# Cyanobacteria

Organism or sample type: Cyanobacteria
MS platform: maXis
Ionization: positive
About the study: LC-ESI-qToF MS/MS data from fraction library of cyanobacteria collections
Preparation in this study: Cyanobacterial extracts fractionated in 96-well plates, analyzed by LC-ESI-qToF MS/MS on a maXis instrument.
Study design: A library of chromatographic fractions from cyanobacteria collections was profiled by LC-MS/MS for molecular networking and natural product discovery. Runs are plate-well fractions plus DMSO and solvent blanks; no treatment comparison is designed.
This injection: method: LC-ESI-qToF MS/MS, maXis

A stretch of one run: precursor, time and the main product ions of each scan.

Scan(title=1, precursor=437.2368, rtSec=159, mz=[173.0852,238.0948,250.0620,263.1421,279.0735,292.2523,292.8583,332.0409,348.0489,360.2853,360.9089,362.3092,363.6857,366.4084,415.1275,417.2592,435.1647,437.2347], intensity=[35,35,32,38,32,33,33,38,37,34,31,42,35,38,33,48,32,999])

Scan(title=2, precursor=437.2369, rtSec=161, mz=[167.0748,191.0798,209.0931,221.1451,246.9308,253.9259,293.2023,300.1992,313.0622,313.1890,320.0416,358.0710,359.0810,391.0782,435.1917,435.2215,435.2589,437.2382], intensity=[79,68,68,67,64,64,71,64,65,71,77,73,114,64,65,67,70,999])

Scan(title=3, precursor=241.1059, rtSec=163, mz=[105.0709,118.9865,122.0915,129.0720,129.9962,134.0576,134.9809,152.0131,157.9845,160.9906,162.9732,165.0232,170.9692,180.9847,184.1315,193.0992,209.1163,241.1025], intensity=[116,71,74,73,74,88,85,81,79,76,855,70,76,281,71,102,82,999])

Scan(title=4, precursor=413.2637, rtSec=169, mz=[154.0887,209.1536,218.0748,271.2164,305.7282,306.0763,329.1530,338.0738,343.1944,352.2847,353.1245,370.2166,372.9443,385.0913,395.2465,410.2141,411.1913,413.2641], intensity=[82,77,89,77,82,86,87,81,77,91,77,95,79,99,91,110,114,999])

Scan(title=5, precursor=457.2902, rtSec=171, mz=[116.1529,123.0455,127.1189,160.9198,177.1076,193.0465,206.0770,237.1048,243.1497,245.1014,248.1614,279.0800,290.1601,383.0785,455.2041,455.2646,455.3057,457.2862], intensity=[85,83,101,88,95,85,85,136,99,103,83,83,101,85,148,106,136,999])

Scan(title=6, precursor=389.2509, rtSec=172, mz=[116.0699,119.0907,136.9699,138.9663,154.9795,189.1289,225.0903,228.1523,230.9597,247.1694,251.1428,302.0196,324.2141,329.6626,352.1193,363.3026,364.2820,389.2513], intensity=[106,119,145,92,145,113,137,96,102,219,98,113,123,94,106,117,96,999])

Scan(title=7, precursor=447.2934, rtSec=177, mz=[125.0963,167.0591,167.1419,173.1334,179.1532,219.1019,229.1606,257.0119,257.1555,308.9036,346.2507,349.1269,362.2186,371.1902,426.3051,445.2172,445.2789,447.2914], intensity=[80,80,84,90,72,73,94,72,78,84,72,78,72,75,72,112,561,999])

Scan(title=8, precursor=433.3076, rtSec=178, mz=[129.0699,131.0901,202.1529,280.1856,307.2080,344.1543,349.2164,376.1420,397.2036,401.2148,414.3054,415.2947,416.2982,430.2776,431.1566,431.2357,431.2875,433.3052], intensity=[39,48,39,41,39,42,39,42,39,41,46,388,122,133,42,69,360,999])

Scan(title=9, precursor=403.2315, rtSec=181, mz=[147.0677,176.0181,186.0214,186.1300,237.0858,243.0836,284.1570,324.1317,368.8738,369.2868,371.2016,375.2388,385.0957,386.0607,400.1978,400.3150,401.2525,403.2299], intensity=[51,69,49,50,49,52,48,50,66,56,57,51,107,50,54,64,301,999])

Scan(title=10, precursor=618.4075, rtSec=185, mz=[143.1055,144.1090,170.1684,204.1524,220.1783,249.1061,254.1416,258.0113,259.1058,263.1356,361.1659,525.2236,535.3156,585.7843,597.0813,601.3785,602.3758,618.4059], intensity=[788,180,162,180,142,139,159,162,142,142,142,174,133,145,148,229,168,999])

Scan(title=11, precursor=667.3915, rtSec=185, mz=[144.1114,180.1159,325.2385,368.0865,368.2698,371.1821,414.2762,427.0199,552.2039,580.7325,600.3832,663.4073,664.3685,665.3003,665.3491,665.3961,665.4373,667.3849], intensity=[126,108,155,97,101,91,93,93,95,97,93,115,113,93,176,101,101,999])

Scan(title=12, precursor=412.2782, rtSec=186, mz=[101.0060,125.0939,203.1441,229.1513,241.1347,247.1842,249.0903,263.1646,271.2294,295.1583,322.0172,327.0332,345.2091,357.1827,361.1886,369.2646,393.2460,412.2766], intensity=[97,72,72,78,80,86,80,75,72,80,84,77,80,78,100,187,74,999])

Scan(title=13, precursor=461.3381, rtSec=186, mz=[153.0601,170.0127,180.0759,211.0316,248.1646,291.1839,313.2481,314.2514,332.6612,351.2345,352.3954,441.3097,441.3604,443.3246,444.3330,445.3211,459.3199,461.3357], intensity=[77,80,71,73,93,228,159,117,79,71,74,201,76,691,200,178,335,999])

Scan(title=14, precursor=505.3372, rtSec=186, mz=[103.0526,167.0671,170.1528,226.2120,251.1174,267.2062,272.1578,282.1574,313.2468,313.2912,336.2355,348.2568,350.1070,424.0105,456.2013,489.3583,503.3082,505.3328], intensity=[68,75,72,132,67,75,65,86,145,95,128,70,78,67,72,70,111,999])

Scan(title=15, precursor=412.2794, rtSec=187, mz=[109.0991,200.0837,240.1261,253.9546,271.1411,272.1088,290.2349,306.2018,329.1496,329.6734,346.2172,354.6635,369.2693,370.2739,383.0788,394.2257,410.2338,412.2768], intensity=[39,49,58,39,46,43,42,60,38,41,42,38,64,60,38,46,40,999])

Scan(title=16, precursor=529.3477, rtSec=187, mz=[143.1042,161.1194,217.1044,247.1687,269.1457,328.1429,363.6859,391.0492,401.6541,441.1349,461.3128,464.2671,473.3252,493.3469,518.2095,527.3044,527.3391,529.3441], intensity=[46,53,128,83,64,59,50,48,60,49,47,52,51,75,48,50,60,999])

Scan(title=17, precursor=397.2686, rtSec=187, mz=[125.0584,145.0951,149.0438,182.0578,194.0795,198.1488,220.1401,254.2148,271.0953,273.1659,286.2544,300.2409,317.2388,334.2643,354.2588,356.1944,395.2311,397.2668], intensity=[86,79,107,92,79,201,82,74,112,86,76,84,79,87,81,72,124,999])

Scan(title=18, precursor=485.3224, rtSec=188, mz=[133.0823,143.1026,149.0973,176.1201,217.1034,218.1102,226.2131,273.1948,313.1761,358.1353,399.2167,401.2155,412.1681,438.1929,467.3071,468.3135,483.2255,485.3232], intensity=[70,82,75,74,99,68,109,72,109,75,72,72,77,72,99,97,105,999])

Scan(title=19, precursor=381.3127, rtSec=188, mz=[124.9872,145.0951,158.9667,173.0941,261.1476,263.1358,264.1376,269.0282,285.1476,311.2320,313.1717,314.0952,322.2104,332.1136,348.0937,375.6554,379.2358,381.3105], intensity=[35,33,34,35,31,30,30,30,33,155,35,34,31,35,33,30,89,999])

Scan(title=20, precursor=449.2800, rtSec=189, mz=[105.0705,109.0991,112.8457,134.0968,145.0999,166.0373,168.0024,227.0504,247.0905,288.2001,293.0935,330.1253,333.1663,341.0818,362.0783,367.1671,431.2794,449.2793], intensity=[79,70,89,70,69,70,72,76,86,75,76,76,67,79,69,94,70,999])

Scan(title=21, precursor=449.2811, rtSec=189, mz=[105.0726,165.0972,200.0131,226.1153,287.2081,322.2100,330.2478,370.2010,391.1647,411.3322,412.7097,426.2674,430.8490,433.2118,446.3145,447.2510,447.2936,449.2775], intensity=[70,40,42,44,46,48,42,50,40,45,48,40,40,42,43,43,77,999])

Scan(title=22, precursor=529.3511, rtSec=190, mz=[101.0660,194.0349,226.2208,239.0691,285.1271,294.1742,314.8465,315.1574,329.8898,367.2048,377.7215,445.2238,451.1902,511.3350,519.7640,526.3277,527.3098,529.3533], intensity=[182,186,239,159,166,169,189,179,169,166,176,173,202,173,166,192,202,999])

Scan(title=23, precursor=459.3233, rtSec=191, mz=[105.0808,153.1241,167.0182,198.1851,215.1309,226.2186,269.2218,296.2227,331.2687,333.1369,340.7320,358.1689,401.2629,441.3119,442.3068,446.3459,457.3238,459.3196], intensity=[48,52,54,73,49,127,67,55,55,58,49,55,51,151,67,59,57,999])

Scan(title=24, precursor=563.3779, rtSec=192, mz=[219.1333,233.1121,277.0556,315.1399,329.1834,343.1796,349.1934,397.2345,462.2877,465.1678,476.3434,497.2401,515.2006,542.1804,545.8151,560.4203,561.3565,563.3746], intensity=[95,84,88,86,99,86,108,136,92,86,126,88,88,105,86,95,607,999])

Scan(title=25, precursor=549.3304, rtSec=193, mz=[113.0212,165.0947,173.0652,289.1710,349.2381,359.9189,360.1794,393.3132,442.0172,502.0091,507.7378,508.9943,519.0159,546.3207,547.2387,547.2674,547.3459,549.3229], intensity=[97,107,92,95,95,95,92,113,92,95,99,107,92,130,97,119,343,999])

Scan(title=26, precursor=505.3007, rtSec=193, mz=[107.9691,191.0662,208.1389,214.1021,321.2430,323.2166,325.2427,352.2837,387.0938,391.2557,421.1673,443.1270,476.2482,486.3606,489.2575,502.3036,503.3134,505.2985], intensity=[72,91,74,70,78,109,126,75,71,81,74,72,74,74,72,148,370,999])

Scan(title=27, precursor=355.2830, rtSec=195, mz=[135.0757,139.1071,187.0571,189.0836,199.0856,217.1295,277.0484,277.1393,279.1481,291.1879,300.1650,313.1923,322.0889,325.1394,332.2148,353.2204,353.2544,355.2797], intensity=[71,137,73,125,80,82,128,80,99,83,87,83,77,96,82,215,76,999])

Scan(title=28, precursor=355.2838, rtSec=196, mz=[149.0972,162.0909,183.1119,219.0958,227.1462,251.1048,259.2115,261.0766,277.1377,278.1676,279.1533,281.1120,289.1067,291.8713,327.6670,335.6519,353.1840,355.2806], intensity=[79,151,75,79,72,73,96,79,78,79,84,82,78,99,89,75,127,999])

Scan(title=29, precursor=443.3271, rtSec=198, mz=[158.1545,173.0965,179.0863,184.0910,194.9787,201.0826,227.1011,257.1200,259.1057,266.2083,325.0889,343.1979,383.1096,401.1393,440.2530,441.1962,441.3024,443.3260], intensity=[49,52,49,87,49,52,55,58,76,54,79,56,61,54,50,58,84,999])

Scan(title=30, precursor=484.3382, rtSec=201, mz=[119.0907,164.0429,187.1115,190.1098,233.1122,272.1459,273.1525,326.2852,339.1151,339.2350,377.0839,408.0373,408.1378,441.3268,481.2586,482.2649,482.3235,484.3330], intensity=[81,101,83,94,85,345,86,99,86,91,106,89,152,250,154,133,98,999])

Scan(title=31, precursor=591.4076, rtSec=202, mz=[177.1262,184.1125,228.9135,231.0898,303.0234,313.2844,413.3452,476.2393,486.3649,493.2761,494.1827,499.1861,523.0049,542.3613,553.4396,571.3749,589.3651,591.3990], intensity=[123,87,87,93,99,89,105,93,87,87,113,107,107,109,87,137,313,999])

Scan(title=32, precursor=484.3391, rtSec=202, mz=[176.1027,225.9631,271.1478,272.1454,273.1494,279.0869,307.2283,319.1063,337.2768,383.2036,420.3346,423.3223,441.3287,442.3274,443.2403,482.2593,482.3174,484.3339], intensity=[35,33,33,286,58,34,50,46,36,34,36,74,110,65,38,58,42,999])

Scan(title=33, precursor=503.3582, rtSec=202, mz=[181.0656,186.1464,245.1422,249.1597,280.1786,281.2257,356.2885,358.3047,391.3346,402.3087,406.1822,438.7181,440.0197,463.3868,470.2776,474.8291,501.3364,503.3559], intensity=[92,63,74,74,68,61,102,70,63,61,71,73,63,71,63,71,135,999])

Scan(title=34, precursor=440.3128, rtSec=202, mz=[122.0608,164.9261,182.1116,217.1208,224.9023,228.1218,228.1644,229.1269,238.2209,243.1147,271.2101,273.1145,307.1674,307.2352,339.2131,345.1146,438.3638,440.3082], intensity=[108,98,112,104,94,999,140,102,96,114,130,102,112,104,102,102,158,945])

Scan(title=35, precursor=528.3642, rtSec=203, mz=[177.1131,203.0026,217.1041,227.1254,233.1215,304.1888,316.1731,334.1807,353.2669,395.2382,397.1873,403.3233,467.2224,485.3563,486.3596,525.3838,526.3354,528.3593], intensity=[95,117,198,89,101,97,272,99,109,111,99,93,97,171,136,105,111,999])

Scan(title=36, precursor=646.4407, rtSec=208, mz=[75.0862,133.0846,151.0770,169.9893,171.1372,172.1382,177.1063,180.0919,210.1074,221.1332,418.1783,529.2818,585.3899,617.4164,629.4057,630.4101,644.3482,646.4361], intensity=[39,64,36,32,999,75,59,32,35,34,34,37,33,40,168,54,41,774])

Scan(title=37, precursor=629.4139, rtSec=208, mz=[73.9745,133.0844,151.0966,171.1366,172.1421,203.1122,221.1353,227.1222,259.1696,259.2435,260.1707,382.1014,409.2119,557.7835,563.3375,626.3423,627.3465,629.4067], intensity=[60,114,64,999,102,56,124,56,145,59,62,54,66,59,239,118,83,212])

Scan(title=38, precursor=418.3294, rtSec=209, mz=[113.0702,131.0798,176.1287,218.1456,219.1265,226.2150,227.2117,236.1512,270.2419,312.2634,314.2713,358.2962,375.3219,376.3226,401.2988,415.3080,416.3084,418.3257], intensity=[215,141,83,71,70,383,113,82,95,197,177,82,999,329,90,76,82,836])

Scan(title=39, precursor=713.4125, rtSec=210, mz=[111.0430,173.0964,175.1028,198.0840,199.0917,212.1113,214.1207,215.0824,246.0962,255.1184,259.1671,260.1799,287.1436,352.2553,513.3549,694.2432,710.4384,713.4065], intensity=[35,34,44,35,56,36,36,34,44,46,116,35,52,52,36,35,42,999])

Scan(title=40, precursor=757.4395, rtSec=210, mz=[127.0335,157.0974,226.9570,233.0694,259.1151,260.1657,273.1304,328.2109,356.2802,387.2092,419.2206,425.2985,463.2445,650.6986,726.3324,755.4004,755.4404,757.4310], intensity=[46,47,57,48,67,60,56,49,52,71,49,55,73,46,51,54,68,999])

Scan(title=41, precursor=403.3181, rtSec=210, mz=[116.0707,133.1027,158.0193,160.0981,167.1056,203.1378,221.1450,259.0959,270.2410,314.2681,331.2105,338.2637,341.2774,342.2842,346.1648,394.2172,401.2155,403.3142], intensity=[274,77,73,78,73,999,128,75,139,95,74,87,395,139,74,77,103,387])

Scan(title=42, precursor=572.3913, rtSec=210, mz=[173.0231,205.0861,224.1413,243.1293,246.1493,251.8936,254.1255,292.9431,302.1540,303.9765,322.6995,335.8849,411.2755,486.3554,529.3806,541.2070,569.3128,572.3876], intensity=[67,64,68,73,75,67,71,65,67,68,85,64,75,73,204,67,69,999])

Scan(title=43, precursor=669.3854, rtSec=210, mz=[138.0526,142.0733,161.1293,167.0695,199.0881,204.1068,215.0844,228.1309,259.1189,259.1671,264.1371,271.1145,299.1431,303.1973,352.2608,665.4459,667.3579,669.3801], intensity=[53,53,45,52,45,46,88,48,60,111,45,51,109,75,55,48,55,999])

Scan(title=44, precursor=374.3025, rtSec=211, mz=[95.0904,113.0700,114.8630,146.1325,151.0623,175.1067,176.1094,226.2152,227.1994,295.1616,312.2649,314.2686,330.2876,331.2946,332.2934,333.2988,357.2783,374.3003], intensity=[79,147,67,62,71,344,72,717,229,68,350,181,79,999,180,89,98,752])

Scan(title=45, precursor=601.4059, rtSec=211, mz=[143.0714,156.1385,171.1369,171.1642,174.0772,188.0927,314.2676,331.1540,361.1997,477.2470,493.2092,502.1826,525.6658,527.9528,541.3719,542.6249,585.3841,601.4016], intensity=[41,39,198,48,39,39,56,39,37,45,39,38,44,41,49,41,59,999])

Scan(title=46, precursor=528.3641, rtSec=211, mz=[144.0324,171.1303,173.0771,177.1154,185.0642,227.0830,260.2378,345.1547,379.2981,485.3578,486.3611,487.2426,492.0386,493.2313,521.3033,525.2890,526.2974,528.3597], intensity=[69,66,161,75,72,61,70,59,59,431,59,63,75,66,61,68,80,999])

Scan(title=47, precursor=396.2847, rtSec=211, mz=[101.0040,135.1010,140.1370,173.1357,189.0848,215.0461,253.0448,262.9256,266.9751,281.1418,296.1917,317.1746,349.1969,353.2787,373.8055,393.2221,394.2201,396.2824], intensity=[61,53,51,60,52,59,50,58,56,53,51,56,58,118,54,60,106,999])

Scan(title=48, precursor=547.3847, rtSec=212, mz=[132.0829,153.0896,155.0698,175.1149,226.0405,238.1590,322.2028,325.2203,331.1526,349.0891,444.3412,447.3512,459.7661,509.0478,535.3843,545.3658,545.4360,547.3795], intensity=[57,66,63,68,67,58,56,74,58,70,58,58,62,60,56,194,80,999])

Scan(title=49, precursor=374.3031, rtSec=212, mz=[113.0698,131.0876,175.1070,187.1386,192.1351,195.1288,226.2147,227.2017,228.2135,298.8731,312.2641,313.2665,314.2637,330.1081,331.2937,332.2955,357.2691,374.2985], intensity=[203,121,634,86,111,109,611,264,98,87,254,169,85,119,999,228,98,701])

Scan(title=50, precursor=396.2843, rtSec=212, mz=[140.1583,144.0301,187.1060,212.0941,258.0848,263.1065,295.1960,301.1725,308.2249,311.0863,335.8816,336.1005,337.1741,337.2399,353.2766,368.1858,378.1589,396.2813], intensity=[108,64,78,68,88,74,68,65,67,75,68,90,75,65,92,72,77,999])

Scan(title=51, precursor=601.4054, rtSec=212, mz=[128.0406,136.0814,143.1072,171.1371,188.1104,198.2018,292.1760,309.1726,384.2247,407.1812,411.6635,413.2722,451.3191,472.2083,569.2358,599.3251,599.3429,601.4036], intensity=[58,60,60,147,75,68,60,58,58,60,67,63,60,61,62,57,90,999])

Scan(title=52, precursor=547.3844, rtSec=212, mz=[121.1016,155.0686,175.1003,192.1378,243.1206,275.1177,291.1543,308.0049,396.1880,418.7239,419.2902,482.9777,501.3181,526.9812,528.3299,544.3636,545.3626,547.3795], intensity=[51,57,49,50,69,51,51,52,62,52,80,50,77,50,54,79,372,999])

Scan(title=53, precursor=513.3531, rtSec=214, mz=[171.1365,213.1185,217.1382,218.1013,223.1415,254.2464,291.1544,313.1798,314.1806,318.1965,369.2025,373.1336,437.2849,482.7766,495.3403,497.3386,498.3402,513.3488], intensity=[114,40,53,39,43,57,43,46,43,62,44,41,41,41,76,63,56,999])

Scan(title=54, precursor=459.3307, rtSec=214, mz=[152.1701,157.1001,213.0110,226.2307,287.7716,315.6702,319.2056,325.1404,347.2177,417.0478,418.8463,419.3397,430.6800,440.2933,456.2227,456.9074,457.3156,459.3281], intensity=[51,49,60,67,49,58,62,51,55,56,50,78,56,51,49,57,218,999])

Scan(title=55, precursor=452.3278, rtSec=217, mz=[207.2109,225.2213,253.2188,271.2247,290.1960,291.1631,299.2032,299.7084,300.2092,302.9438,308.2113,308.7118,309.1730,310.1747,327.1824,345.1969,405.1923,435.3382], intensity=[110,172,206,169,172,129,837,290,127,122,907,693,999,160,756,186,117,127])

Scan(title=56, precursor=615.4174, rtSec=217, mz=[159.0746,207.2154,279.1568,291.1616,309.1733,310.1792,318.6708,327.1860,331.1774,345.1894,507.2628,595.4440,597.4040,598.2098,598.4041,613.2969,613.3268,613.3832], intensity=[100,158,138,237,999,135,100,464,124,103,102,103,235,116,138,131,112,114])

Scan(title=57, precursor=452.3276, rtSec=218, mz=[95.0866,171.1361,217.1951,225.2199,235.2043,253.2148,254.2207,290.1985,291.1631,299.2037,299.7077,308.2089,308.7100,309.1722,309.2116,310.1733,327.1815,405.1985], intensity=[94,133,101,123,194,281,124,175,90,758,212,999,400,360,86,166,335,151])

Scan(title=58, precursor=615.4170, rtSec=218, mz=[98.9860,239.1586,265.1282,267.0739,291.1608,299.1072,309.1723,327.1832,328.1830,328.2222,333.1996,345.1925,429.1161,471.8237,597.4017,612.3718,613.3461,615.4083], intensity=[106,118,111,100,129,102,999,472,106,219,133,161,99,106,416,124,192,613])

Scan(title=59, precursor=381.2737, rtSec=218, mz=[133.0639,133.0800,143.9848,157.1001,185.1348,193.0742,217.2057,300.1994,304.1088,332.2078,333.1963,334.2008,343.1580,364.2667,366.1516,379.1854,379.2523,381.2711], intensity=[48,54,50,60,49,53,51,53,51,51,102,50,64,55,65,83,53,999])

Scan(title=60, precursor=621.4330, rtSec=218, mz=[311.2173,315.1889,316.1939,331.1860,333.2008,334.2045,335.2096,337.2444,565.3953,621.4250], intensity=[92,249,68,27,999,239,72,44,28,49])

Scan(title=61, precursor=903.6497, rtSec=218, mz=[309.1718,310.1741,327.1839,328.1911,345.1954,346.2013,363.2050,561.3788,579.3915,580.3950,583.3811,597.4019,598.4061,601.3896,615.4141,616.4163,617.4174,621.4288], intensity=[425,66,327,49,161,40,43,89,370,156,38,333,154,43,999,457,177,70])

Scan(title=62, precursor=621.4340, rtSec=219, mz=[311.2180,315.1903,316.1927,331.1884,333.2018,334.2048,335.2093,565.4011,621.4326], intensity=[55,299,69,22,999,156,36,25,41])

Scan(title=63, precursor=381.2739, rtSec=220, mz=[159.1173,160.9856,181.0281,189.1645,220.9352,231.2049,293.2231,301.1591,303.1518,315.1934,315.2286,317.1680,325.1421,325.2939,333.1980,334.7376,359.1984,381.2721], intensity=[70,72,83,67,77,88,63,65,72,71,71,67,160,71,146,70,71,999])

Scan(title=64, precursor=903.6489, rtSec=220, mz=[309.1722,310.1740,327.1823,328.1873,345.1946,346.1951,363.2095,561.3805,579.3910,580.3994,597.4054,598.4011,601.4202,615.4120,616.4176,617.4215,619.4037,621.4144], intensity=[360,60,304,90,141,43,41,97,365,197,268,102,41,999,352,72,87,46])

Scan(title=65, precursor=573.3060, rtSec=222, mz=[135.0064,229.9808,238.1471,241.1666,298.1753,305.1580,329.2219,332.1716,345.0258,347.7261,355.1859,358.1918,361.2300,471.1583,474.2090,492.1011,509.2371,573.3040], intensity=[75,73,59,59,62,65,65,60,63,60,111,60,81,65,63,84,65,999])

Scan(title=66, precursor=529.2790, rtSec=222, mz=[111.1166,157.1002,173.1381,223.1343,239.1536,260.0776,270.0869,285.2382,287.1431,308.1448,311.2157,327.2062,382.0628,422.2504,487.7091,521.7586,527.3657,529.2770], intensity=[92,83,97,119,171,86,77,79,82,91,239,88,77,79,80,79,369,999])

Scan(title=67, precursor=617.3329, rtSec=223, mz=[113.0572,155.0811,186.1490,226.9484,252.9312,327.1739,372.1993,385.1267,506.7206,507.2359,554.2407,571.2657,591.9475,603.3427,614.2148,614.3875,615.2991,617.3294], intensity=[82,74,85,79,82,79,77,80,85,74,89,75,80,75,89,75,85,999])

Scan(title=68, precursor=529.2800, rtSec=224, mz=[106.0686,137.1306,186.0919,186.1516,187.1605,198.2159,293.0933,297.1347,310.2269,311.2161,312.2201,331.1638,419.2047,423.2569,470.1304,526.3327,527.3462,529.2736], intensity=[102,94,235,90,90,122,112,94,98,239,180,104,92,100,106,110,110,999])

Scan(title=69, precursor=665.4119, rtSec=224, mz=[127.0090,146.0532,150.0562,155.0918,256.1222,287.1102,333.2041,355.2783,490.7860,501.1578,528.8333,606.3517,621.3330,661.3626,662.3543,663.3628,663.4309,665.4067], intensity=[35,28,32,39,30,39,30,33,29,29,41,29,33,43,135,103,45,999])

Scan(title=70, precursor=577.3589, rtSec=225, mz=[158.9640,254.2463,359.2168,361.1584,361.2239,363.0975,374.1637,419.2193,446.2409,482.7590,528.4991,535.0531,573.3030,574.3165,575.3045,575.3738,575.4222,577.3548], intensity=[24,21,21,21,21,21,22,55,21,27,28,21,39,76,54,46,21,999])

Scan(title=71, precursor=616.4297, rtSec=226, mz=[121.0600,140.0688,158.9967,175.1055,185.1536,186.1554,239.1646,274.1941,348.2568,385.0834,400.1116,438.8385,463.2538,551.2736,599.3961,600.4271,614.3426,616.4233], intensity=[140,114,123,114,999,256,116,150,114,119,119,111,157,131,327,184,162,505])

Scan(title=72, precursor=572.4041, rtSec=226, mz=[123.1162,133.0845,177.1102,185.1532,186.1567,215.0959,245.1108,287.1540,299.1278,303.1341,317.2367,357.2020,495.4531,521.1492,522.4085,555.3728,556.3873,572.4000], intensity=[69,128,82,999,254,72,78,70,66,72,70,69,73,75,67,152,146,473])

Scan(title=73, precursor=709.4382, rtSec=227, mz=[135.0987,249.0494,285.2380,293.2210,303.1929,338.1139,391.1726,392.8474,437.1885,438.1915,441.0067,551.2759,585.1147,608.8297,659.4453,702.9602,705.4780,709.4325], intensity=[50,44,45,47,56,45,53,51,416,70,45,51,50,63,56,58,78,999])

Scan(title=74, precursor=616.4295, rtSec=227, mz=[175.1502,185.1516,186.1552,187.1603,229.1801,243.1112,284.9289,345.2103,463.1394,472.0525,501.7279,504.0443,598.5653,599.3966,600.3943,613.3237,614.8308,616.4250], intensity=[78,900,110,149,96,94,81,99,81,84,112,89,78,252,97,89,78,999])
